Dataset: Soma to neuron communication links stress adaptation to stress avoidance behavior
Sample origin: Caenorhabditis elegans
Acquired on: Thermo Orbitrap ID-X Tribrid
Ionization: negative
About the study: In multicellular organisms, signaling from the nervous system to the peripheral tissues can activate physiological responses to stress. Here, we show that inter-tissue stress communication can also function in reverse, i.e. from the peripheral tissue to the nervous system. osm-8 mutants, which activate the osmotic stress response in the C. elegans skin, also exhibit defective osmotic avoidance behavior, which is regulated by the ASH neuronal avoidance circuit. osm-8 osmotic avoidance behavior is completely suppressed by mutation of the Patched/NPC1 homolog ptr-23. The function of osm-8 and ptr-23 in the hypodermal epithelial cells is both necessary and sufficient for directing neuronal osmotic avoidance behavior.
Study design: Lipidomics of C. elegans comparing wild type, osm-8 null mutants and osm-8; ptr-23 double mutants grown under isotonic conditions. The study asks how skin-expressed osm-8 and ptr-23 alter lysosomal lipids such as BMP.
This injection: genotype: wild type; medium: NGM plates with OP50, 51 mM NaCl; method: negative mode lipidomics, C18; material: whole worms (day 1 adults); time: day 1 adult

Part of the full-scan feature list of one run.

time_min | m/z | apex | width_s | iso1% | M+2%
0.65 | 265.1478 | 4.3e5 | 6 | - | -
0.65 | 274.0390 | 3.7e5 | 7 | - | -
0.65 | 282.0843 | 3.1e5 | 7 | - | -
0.65 | 473.2831 | 2.2e5 | 6 | 24 | -
0.65 | 433.1170 | 2.0e5 | 7 | - | -
0.65 | 477.1512 | 1.6e5 | 13 | 24 | -
0.65 | 313.1404 | 1.3e5 | 7 | - | -
0.65 | 436.2465 | 1.3e5 | 4 | - | -
0.65 | 314.0800 | 9.0e4 | 7 | - | -
0.65 | 267.0734 | 7.6e4 | 6 | - | -
0.65 | 254.0780 | 7.5e4 | 6 | - | -
0.65 | 409.1634 | 6.0e4 | 13 | - | -
0.68 | 353.0134 | 4.7e5 | 6 | - | -
0.68 | 382.1286 | 3.3e5 | 7 | - | -
0.68 | 263.0690 | 1.6e5 | 6 | - | -
0.68 | 275.0691 | 1.5e5 | 6 | - | -
0.68 | 332.0589 | 1.3e5 | 7 | - | -
0.68 | 293.0796 | 1.2e5 | 7 | - | -
0.68 | 313.0992 | 1.0e5 | 6 | - | -
0.68 | 333.1110 | 8.4e4 | 10 | - | -
0.68 | 365.1370 | 8.2e4 | 8 | - | -
0.68 | 351.1212 | 7.7e4 | 8 | - | -
0.68 | 295.1550 | 7.4e4 | 28 | - | -
0.68 | 660.3977 | 7.2e4 | 16 | - | -
0.68 | 307.0953 | 7.1e4 | 8 | - | -
0.68 | 393.1682 | 6.9e4 | 7 | - | -
0.68 | 297.1108 | 6.9e4 | 6 | - | -
0.68 | 353.1368 | 6.7e4 | 8 | - | -
0.68 | 277.0847 | 6.4e4 | 6 | - | -
0.68 | 425.1581 | 6.3e4 | 9 | - | -
0.68 | 298.9429 | 6.0e4 | 9 | - | -
0.68 | 337.1058 | 5.9e4 | 7 | - | -
0.68 | 323.0902 | 5.8e4 | 8 | - | -
0.68 | 367.1160 | 5.7e4 | 6 | - | -
0.68 | 349.1056 | 5.4e4 | 7 | - | -
0.68 | 375.1304 | 5.3e4 | 10 | - | -
0.68 | 295.0952 | 5.2e4 | 6 | - | -
0.70 | 397.1565 | 4.3e5 | 7 | - | -
0.70 | 449.1734 | 3.1e5 | 5 | - | -
0.70 | 369.1253 | 1.4e5 | 7 | - | -
0.70 | 300.1814 | 5.8e4 | 9 | - | -
0.73 | 387.0258 | 3.9e5 | 5 | - | -
0.73 | 296.0822 | 3.2e5 | 10 | - | -
0.73 | 356.1031 | 2.3e5 | 9 | - | -
0.73 | 379.1532 | 6.6e4 | 9 | - | -
0.73 | 291.1236 | 6.5e4 | 12 | - | -
0.73 | 309.1342 | 5.9e4 | 16 | - | -
0.73 | 251.0924 | 5.1e4 | 13 | - | -
0.75 | 333.1489 | 4.4e5 | 6 | - | -
0.75 | 278.1033 | 1.6e5 | 6 | - | -
0.75 | 338.1244 | 1.5e5 | 9 | - | -
0.75 | 295.1183 | 1.4e5 | 10 | - | -
0.75 | 281.1395 | 1.3e5 | 29 | 32 | -
0.75 | 281.1030 | 7.7e4 | 15 | - | -
0.75 | 353.1602 | 6.3e4 | 33 | - | -
0.78 | 351.2034 | 3.8e5 | 8 | - | -
0.78 | 346.1954 | 2.2e5 | 5 | - | -
0.78 | 414.2131 | 1.9e5 | 9 | - | -
0.78 | 256.1553 | 1.4e5 | 14 | - | -
0.78 | 347.1642 | 1.2e5 | 8 | - | -
0.78 | 267.1238 | 1.1e5 | 33 | - | -
0.78 | 568.4075 | 8.9e4 | 6 | - | -
0.78 | 282.1710 | 8.9e4 | 9 | - | -
0.78 | 311.1135 | 7.6e4 | 15 | - | -
0.78 | 584.3649 | 7.2e4 | 10 | - | -
0.78 | 265.1081 | 7.1e4 | 17 | - | -
0.78 | 325.1291 | 7.0e4 | 31 | - | -
0.78 | 597.3980 | 6.6e4 | 6 | - | -
0.78 | 323.1499 | 6.1e4 | 25 | - | -
0.78 | 588.3764 | 5.7e4 | 8 | - | -
0.80 | 485.1926 | 4.3e5 | 9 | 27 | -
0.80 | 297.1343 | 2.5e5 | 16 | - | -
0.80 | 673.4289 | 1.7e5 | 11 | 29 | -
0.80 | 339.1446 | 1.2e5 | 19 | - | -
0.80 | 602.3919 | 1.1e5 | 8 | - | -
0.80 | 307.0106 | 1.1e5 | 12 | - | -
0.80 | 293.1395 | 9.8e4 | 15 | - | -
0.80 | 659.4135 | 9.7e4 | 12 | - | -
0.80 | 319.1549 | 9.3e4 | 14 | - | -
0.80 | 314.2335 | 9.2e4 | 12 | - | -
0.80 | 275.1288 | 7.9e4 | 18 | - | -
0.80 | 611.4138 | 7.7e4 | 8 | - | -
0.80 | 653.4604 | 7.0e4 | 8 | - | -
0.80 | 377.2554 | 6.5e4 | 12 | - | -
0.80 | 339.1809 | 6.0e4 | 32 | - | -
0.83 | 397.1566 | 4.0e5 | 8 | - | -
0.83 | 263.1287 | 3.7e5 | 12 | 15 | -
0.83 | 271.1913 | 3.6e5 | 8 | 11 | -
0.83 | 279.1236 | 3.2e5 | 15 | 18 | -
0.83 | 331.2125 | 2.9e5 | 9 | - | -
0.83 | 256.1916 | 2.5e5 | 12 | 16 | -
0.83 | 253.1444 | 2.5e5 | 41 | 14 | -
0.83 | 274.0390 | 2.2e5 | 8 | - | -
0.83 | 399.1534 | 1.6e5 | 6 | - | -
0.83 | 639.4448 | 1.3e5 | 11 | 52 | -
0.83 | 625.4290 | 1.2e5 | 9 | - | -
0.83 | 289.1656 | 1.1e5 | 18 | - | -
0.83 | 507.2371 | 9.7e4 | 6 | - | -
0.83 | 616.4074 | 9.0e4 | 8 | - | -
0.83 | 608.3662 | 8.8e4 | 6 | - | -
0.83 | 521.1624 | 7.3e4 | 6 | - | -
0.83 | 703.4399 | 7.0e4 | 9 | - | -
0.83 | 421.2007 | 6.2e4 | 11 | - | -
0.83 | 267.0873 | 5.6e4 | 15 | - | -
0.86 | 424.1756 | 5.1e5 | 8 | 19 | -
0.86 | 274.1811 | 2.9e5 | 9 | 17 | -
0.86 | 259.0874 | 1.8e5 | 8 | - | -
0.86 | 288.1968 | 1.7e5 | 8 | - | -
0.86 | 341.1603 | 1.7e5 | 18 | - | -
0.86 | 283.1550 | 1.7e5 | 39 | - | -
0.86 | 267.1601 | 1.7e5 | 21 | - | -
0.86 | 302.9848 | 1.5e5 | 9 | - | -
0.86 | 251.1287 | 1.3e5 | 19 | - | -
0.86 | 257.1756 | 1.2e5 | 24 | - | -
0.86 | 329.1968 | 1.0e5 | 44 | - | -
0.86 | 397.1403 | 7.2e4 | 14 | - | -
0.86 | 687.4442 | 7.2e4 | 8 | - | -
0.86 | 340.2126 | 6.7e4 | 8 | - | -
0.86 | 317.0367 | 6.1e4 | 6 | - | -
0.86 | 381.0293 | 5.9e4 | 17 | - | -
0.88 | 269.1394 | 1.8e5 | 32 | - | -
0.88 | 269.1757 | 1.8e5 | 33 | - | -
0.88 | 255.1600 | 1.7e5 | 33 | - | -
0.88 | 325.1656 | 1.5e5 | 39 | - | -
0.88 | 506.2521 | 1.4e5 | 9 | - | -
0.88 | 385.2592 | 1.4e5 | 29 | - | -
0.88 | 261.1131 | 1.4e5 | 23 | - | -
0.88 | 265.1441 | 1.3e5 | 14 | - | -
0.88 | 353.1966 | 8.6e4 | 24 | - | -
0.88 | 276.1968 | 8.2e4 | 8 | - | -
0.88 | 284.9742 | 7.1e4 | 17 | - | -
0.88 | 283.0285 | 5.5e4 | 11 | - | -
0.88 | 279.1601 | 5.4e4 | 21 | - | -
0.88 | 524.2626 | 5.4e4 | 8 | - | -
0.88 | 291.1601 | 5.3e4 | 20 | - | -
0.91 | 285.0288 | 1.6e5 | 6 | - | -
0.91 | 349.2016 | 1.4e5 | 33 | - | -
0.91 | 383.2072 | 1.2e5 | 12 | - | -
0.91 | 317.0004 | 1.1e5 | 12 | - | -
0.91 | 365.1966 | 1.0e5 | 18 | - | -
0.91 | 261.1031 | 6.6e4 | 6 | - | -
0.91 | 626.4132 | 6.2e4 | 9 | - | -
0.93 | 311.0808 | 2.6e5 | 9 | - | -
0.93 | 826.5429 | 2.1e5 | 9 | 45 | -
0.93 | 347.0572 | 1.6e5 | 9 | - | -
0.93 | 374.0762 | 1.3e5 | 9 | - | -
0.93 | 323.1862 | 1.2e5 | 17 | - | -
0.93 | 349.0542 | 1.0e5 | 6 | - | -
0.93 | 457.1385 | 1.0e5 | 11 | - | -
0.93 | 250.1563 | 7.6e4 | 9 | - | -
0.93 | 471.1543 | 6.3e4 | 6 | - | -
0.93 | 301.0056 | 5.6e4 | 12 | - | -
0.93 | 381.2279 | 5.1e4 | 14 | - | -
0.96 | 297.1707 | 1.1e5 | 23 | - | -
0.96 | 359.2436 | 1.0e5 | 17 | - | -
0.96 | 371.1019 | 9.5e4 | 8 | - | -
0.96 | 316.2129 | 8.3e4 | 12 | - | -
0.96 | 412.9802 | 5.2e4 | 6 | - | -
0.98 | 377.0034 | 4.4e5 | 15 | 30 | 20
0.98 | 309.1706 | 3.4e5 | 15 | - | -
0.98 | 465.2344 | 1.9e5 | 23 | - | -
0.98 | 347.1861 | 1.1e5 | 15 | - | -
0.98 | 439.9991 | 8.6e4 | 8 | - | -
0.98 | 454.0511 | 6.9e4 | 9 | - | -
0.98 | 436.9701 | 6.8e4 | 12 | - | -
0.98 | 445.1864 | 6.2e4 | 11 | - | -
0.98 | 358.1949 | 5.9e4 | 12 | - | -
1.01 | 375.0417 | 5.3e5 | 14 | 17 | -
1.01 | 297.0471 | 1.4e5 | 11 | - | -
1.01 | 273.1707 | 1.1e5 | 15 | - | -
1.01 | 371.2437 | 9.6e4 | 23 | - | -
1.01 | 387.2750 | 9.2e4 | 23 | - | -
1.01 | 411.2384 | 8.0e4 | 20 | - | -
1.01 | 367.2486 | 5.9e4 | 14 | - | -
1.03 | 277.1444 | 3.8e5 | 8 | - | -
1.03 | 317.1393 | 3.2e5 | 6 | - | -
1.03 | 344.2439 | 9.4e4 | 11 | - | -
1.03 | 357.0135 | 7.1e4 | 26 | - | -
1.06 | 263.0647 | 3.1e5 | 12 | - | -
1.06 | 351.2173 | 1.5e5 | 20 | - | -
1.06 | 399.2747 | 9.9e4 | 43 | - | -
1.06 | 543.2233 | 9.8e4 | 6 | - | -
1.06 | 355.2850 | 8.9e4 | 24 | - | -
1.06 | 385.0627 | 7.7e4 | 9 | - | -
1.06 | 332.1431 | 6.8e4 | 27 | - | -
1.06 | 259.1339 | 6.7e4 | 23 | - | -
1.06 | 337.2018 | 5.8e4 | 24 | - | -
1.08 | 498.2625 | 2.8e5 | 12 | - | -
1.08 | 339.0741 | 1.6e5 | 9 | - | -
1.08 | 453.2343 | 1.4e5 | 17 | - | -
1.08 | 481.2286 | 1.4e5 | 14 | - | -
1.08 | 290.1396 | 1.1e5 | 9 | - | -
1.08 | 353.2330 | 1.1e5 | 24 | - | -
1.08 | 375.0733 | 9.1e4 | 11 | - | -
1.08 | 415.2698 | 9.1e4 | 29 | - | -
1.08 | 544.2258 | 5.7e4 | 6 | - | -
1.08 | 349.1864 | 5.6e4 | 29 | - | -
1.08 | 455.2647 | 5.5e4 | 29 | - | -
1.08 | 375.0485 | 5.4e4 | 14 | - | -
1.11 | 422.2308 | 4.4e5 | 9 | - | -
1.11 | 294.0693 | 3.5e5 | 20 | - | -
1.11 | 437.2399 | 2.9e5 | 11 | - | -
1.11 | 297.1065 | 2.2e5 | 9 | - | -
1.11 | 433.2441 | 1.9e5 | 17 | - | -
1.11 | 508.2677 | 1.8e5 | 11 | 44 | -
1.11 | 419.1919 | 1.5e5 | 38 | - | -
1.11 | 490.2569 | 1.3e5 | 17 | - | -
1.11 | 391.2338 | 9.6e4 | 15 | - | -
1.11 | 353.0909 | 9.0e4 | 8 | - | -
1.11 | 274.1376 | 9.0e4 | 30 | - | -
1.11 | 323.2226 | 7.8e4 | 26 | - | -
1.11 | 469.3169 | 6.9e4 | 30 | - | -
1.11 | 393.1762 | 6.9e4 | 15 | - | -
1.11 | 397.2591 | 6.9e4 | 32 | - | -
1.11 | 419.2647 | 6.9e4 | 26 | - | -
1.11 | 454.1927 | 6.5e4 | 20 | - | -
1.11 | 443.3009 | 6.2e4 | 14 | - | -
1.11 | 404.2004 | 5.9e4 | 29 | - | -
1.13 | 416.0216 | 3.3e5 | 11 | - | -
1.13 | 445.0659 | 2.6e5 | 17 | - | -
1.13 | 387.2020 | 2.3e5 | 20 | - | -
1.13 | 474.2622 | 2.3e5 | 11 | - | -
1.13 | 410.2308 | 2.3e5 | 9 | - | -
1.13 | 283.1914 | 2.2e5 | 17 | - | -
1.13 | 321.1706 | 2.0e5 | 12 | - | -
1.13 | 449.2388 | 1.5e5 | 18 | - | -
1.13 | 429.1916 | 1.3e5 | 14 | - | -
1.13 | 317.9765 | 1.3e5 | 24 | - | -
1.13 | 339.2537 | 1.2e5 | 15 | - | -
1.13 | 369.2279 | 1.2e5 | 20 | - | -
1.13 | 281.1758 | 1.1e5 | 30 | - | -
1.13 | 331.1913 | 1.1e5 | 18 | - | -
1.13 | 295.1913 | 1.1e5 | 26 | - | -
1.13 | 476.1920 | 1.1e5 | 12 | - | -
1.13 | 363.1658 | 1.1e5 | 29 | - | -
1.13 | 251.1651 | 1.1e5 | 21 | - | -
1.13 | 427.3063 | 1.0e5 | 20 | - | -
1.13 | 385.0992 | 1.0e5 | 11 | - | -
1.13 | 335.1709 | 1.0e5 | 17 | - | -
1.13 | 391.0191 | 1.0e5 | 18 | - | -
1.13 | 383.2435 | 9.5e4 | 32 | - | -
1.13 | 401.2541 | 9.3e4 | 30 | - | -
1.13 | 523.2754 | 9.1e4 | 21 | - | -
1.13 | 373.0085 | 9.0e4 | 26 | - | -
1.13 | 471.2595 | 7.9e4 | 24 | - | -
1.13 | 443.1920 | 7.6e4 | 17 | - | -
1.13 | 527.2709 | 7.5e4 | 17 | - | -
1.13 | 509.0277 | 7.5e4 | 20 | - | -
1.13 | 462.1978 | 7.4e4 | 9 | - | -
1.13 | 408.1954 | 7.0e4 | 14 | - | -
1.13 | 487.2184 | 6.7e4 | 26 | - | -
1.13 | 397.2228 | 6.7e4 | 26 | - | -
1.13 | 395.2433 | 6.6e4 | 17 | - | -
1.13 | 473.2730 | 6.0e4 | 18 | - | -
1.13 | 330.1638 | 5.8e4 | 18 | - | -
1.16 | 287.1863 | 3.8e5 | 14 | 20 | -
1.16 | 510.2835 | 2.4e5 | 9 | - | -
1.16 | 325.2382 | 2.3e5 | 15 | - | -
1.16 | 299.1863 | 2.1e5 | 27 | - | -
1.16 | 263.1650 | 2.1e5 | 20 | - | -
1.16 | 447.2233 | 2.0e5 | 18 | - | -
1.16 | 347.2073 | 2.0e5 | 12 | - | -
1.16 | 427.0551 | 1.9e5 | 17 | - | -
1.16 | 494.2883 | 1.7e5 | 8 | - | -
1.16 | 341.1967 | 1.5e5 | 35 | - | -
1.16 | 385.2227 | 1.5e5 | 21 | - | -
1.16 | 377.2178 | 1.5e5 | 12 | - | -
1.16 | 327.1812 | 1.4e5 | 37 | - | -
1.16 | 333.1919 | 1.4e5 | 21 | - | -
1.16 | 277.1807 | 1.4e5 | 18 | - | -
1.16 | 449.2025 | 1.4e5 | 17 | - | -
1.16 | 265.1808 | 1.3e5 | 8 | - | -
1.16 | 325.2019 | 1.2e5 | 32 | - | -
1.16 | 345.2280 | 1.2e5 | 26 | - | -
1.16 | 329.2333 | 1.2e5 | 23 | - | -
1.16 | 487.2542 | 1.1e5 | 14 | - | -
1.16 | 493.2285 | 1.1e5 | 23 | - | -
1.16 | 289.2019 | 1.1e5 | 12 | - | -
1.16 | 489.2700 | 1.1e5 | 32 | - | -
1.16 | 367.2122 | 1.1e5 | 27 | - | -
1.16 | 397.1865 | 1.0e5 | 21 | - | -
1.16 | 369.1915 | 1.0e5 | 12 | - | -
1.16 | 566.9970 | 1.0e5 | 17 | - | -
1.16 | 317.8281 | 1.0e5 | 18 | - | -
1.16 | 517.3016 | 1.0e5 | 15 | - | -
1.16 | 299.2591 | 1.0e5 | 9 | - | -
1.16 | 602.3555 | 9.9e4 | 20 | - | -
1.16 | 271.0821 | 9.8e4 | 15 | - | -
1.16 | 413.2542 | 9.6e4 | 30 | - | -
1.16 | 447.2598 | 9.5e4 | 20 | - | -
1.16 | 515.2493 | 9.1e4 | 11 | - | -
1.16 | 463.2549 | 9.1e4 | 17 | - | -
1.16 | 533.2598 | 9.1e4 | 34 | - | -
1.16 | 339.2173 | 9.0e4 | 37 | - | -
1.16 | 349.1499 | 8.8e4 | 26 | - | -
1.16 | 441.2127 | 8.4e4 | 17 | - | -
1.16 | 511.0430 | 8.0e4 | 8 | - | -
1.16 | 390.1848 | 7.7e4 | 18 | - | -
1.16 | 425.2904 | 7.2e4 | 17 | - | -
1.16 | 543.2651 | 6.8e4 | 14 | - | -
1.16 | 575.3065 | 6.5e4 | 12 | - | -
1.16 | 431.2648 | 6.4e4 | 14 | - | -
1.19 | 887.4213 | 5.3e5 | 8 | 65 | -
1.19 | 450.2622 | 4.9e5 | 11 | 20 | -
1.19 | 335.2226 | 4.3e5 | 14 | 24 | -
1.19 | 369.0855 | 4.3e5 | 26 | - | -
1.19 | 311.2226 | 3.8e5 | 17 | - | -
1.19 | 472.2467 | 3.6e5 | 8 | - | -
1.19 | 293.0865 | 3.6e5 | 9 | 19 | -
1.19 | 489.2127 | 3.6e5 | 14 | 42 | -
1.19 | 333.2070 | 3.6e5 | 14 | 22 | -
1.19 | 299.1499 | 3.6e5 | 29 | 18 | -
1.19 | 535.2330 | 3.5e5 | 9 | - | -
1.19 | 285.2070 | 3.3e5 | 21 | - | -
1.19 | 459.2233 | 2.9e5 | 11 | 28 | -
1.19 | 391.1970 | 2.8e5 | 18 | 24 | -
1.19 | 299.1135 | 2.5e5 | 17 | 31 | -
1.19 | 451.0222 | 2.4e5 | 9 | - | -
1.19 | 327.2175 | 2.3e5 | 11 | - | -
1.19 | 421.2259 | 2.1e5 | 14 | - | -
1.19 | 337.2382 | 2.1e5 | 15 | - | -
1.19 | 401.1812 | 1.9e5 | 15 | - | -
1.19 | 301.2018 | 1.7e5 | 17 | - | -
1.19 | 309.1015 | 1.6e5 | 11 | - | -
1.19 | 421.2076 | 1.6e5 | 11 | - | -
1.19 | 299.0060 | 1.6e5 | 32 | - | -
1.19 | 313.2020 | 1.5e5 | 17 | - | -
1.19 | 489.2337 | 1.5e5 | 17 | - | -
1.19 | 253.1807 | 1.4e5 | 18 | - | -
1.19 | 503.2862 | 1.4e5 | 14 | - | -
1.19 | 319.1761 | 1.4e5 | 29 | - | -
1.19 | 413.2178 | 1.3e5 | 15 | - | -
1.19 | 275.1650 | 1.3e5 | 11 | - | -
1.19 | 373.2228 | 1.3e5 | 29 | - | -
1.19 | 357.2279 | 1.3e5 | 32 | - | -
1.19 | 533.2959 | 1.2e5 | 8 | - | -
1.19 | 297.2070 | 1.2e5 | 29 | - | -
1.19 | 299.2226 | 1.2e5 | 18 | - | -
1.19 | 399.2386 | 1.2e5 | 33 | - | -
1.19 | 333.2282 | 1.1e5 | 11 | - | -
1.19 | 287.2226 | 1.1e5 | 17 | - | -
1.19 | 451.2182 | 1.1e5 | 18 | - | -
1.19 | 371.2799 | 1.1e5 | 17 | - | -
1.19 | 531.3176 | 1.0e5 | 15 | - | -
1.19 | 547.3119 | 1.0e5 | 15 | - | -
1.19 | 369.3007 | 1.0e5 | 21 | - | -
1.19 | 447.1868 | 9.6e4 | 21 | - | -
1.19 | 355.2123 | 9.2e4 | 32 | - | -
1.19 | 507.2443 | 9.2e4 | 18 | - | -
1.19 | 509.2602 | 9.1e4 | 15 | - | -
1.19 | 403.2697 | 8.8e4 | 29 | - | -
1.19 | 425.3269 | 8.8e4 | 23 | - | -
1.19 | 563.3071 | 8.6e4 | 12 | - | -
1.19 | 457.2807 | 8.6e4 | 20 | - | -
1.19 | 401.2905 | 8.6e4 | 26 | - | -
1.19 | 418.2159 | 8.5e4 | 14 | - | -
1.19 | 411.3107 | 8.0e4 | 9 | - | -
1.19 | 507.2810 | 7.8e4 | 17 | - | -
1.19 | 385.2954 | 7.6e4 | 18 | - | -
1.19 | 567.3014 | 7.5e4 | 14 | - | -
1.19 | 357.2643 | 7.2e4 | 15 | - | -
1.19 | 483.3322 | 7.1e4 | 24 | - | -
1.19 | 499.2542 | 6.8e4 | 12 | - | -
1.19 | 559.2755 | 6.8e4 | 23 | - | -
1.19 | 436.2267 | 6.7e4 | 12 | - | -
1.19 | 613.3069 | 6.4e4 | 14 | - | -
1.19 | 545.2605 | 6.2e4 | 30 | - | -
1.19 | 289.0928 | 6.2e4 | 27 | - | -
1.19 | 551.2709 | 6.1e4 | 20 | - | -
1.19 | 495.2446 | 5.9e4 | 14 | - | -
1.21 | 309.1193 | 5.1e5 | 11 | - | -
1.21 | 333.1553 | 4.2e5 | 18 | 24 | -
1.21 | 448.2465 | 4.1e5 | 8 | - | -
1.21 | 446.2026 | 4.1e5 | 14 | - | -
1.21 | 289.1291 | 3.6e5 | 18 | - | -
1.21 | 473.2002 | 2.8e5 | 18 | - | -
1.21 | 407.1919 | 2.8e5 | 12 | - | -
1.21 | 275.1498 | 2.8e5 | 24 | - | -
1.21 | 660.3148 | 2.6e5 | 6 | - | -
1.21 | 427.2335 | 2.5e5 | 12 | - | -
1.21 | 375.2019 | 2.4e5 | 11 | - | -
1.21 | 375.1657 | 2.4e5 | 26 | - | -
1.21 | 309.2070 | 2.2e5 | 18 | - | -
1.21 | 536.2359 | 2.1e5 | 9 | - | -
1.21 | 473.1865 | 1.8e5 | 11 | - | -
1.21 | 317.1968 | 1.8e5 | 9 | - | -
1.21 | 405.1762 | 1.7e5 | 181 | - | -
1.21 | 321.1553 | 1.6e5 | 21 | - | -
1.21 | 491.2493 | 1.6e5 | 15 | - | -
1.21 | 395.1917 | 1.6e5 | 15 | - | -
1.21 | 361.1500 | 1.6e5 | 17 | - | -
1.21 | 475.2543 | 1.5e5 | 26 | - | -
1.21 | 311.1863 | 1.4e5 | 32 | - | -
1.21 | 389.2177 | 1.3e5 | 30 | - | -
1.21 | 291.1964 | 1.3e5 | 9 | - | -
1.21 | 545.2965 | 1.3e5 | 14 | - | -
1.21 | 369.2644 | 1.2e5 | 14 | - | -
1.21 | 521.2601 | 1.2e5 | 15 | - | -
1.21 | 307.1913 | 1.1e5 | 14 | - | -
1.21 | 469.2285 | 1.0e5 | 20 | - | -
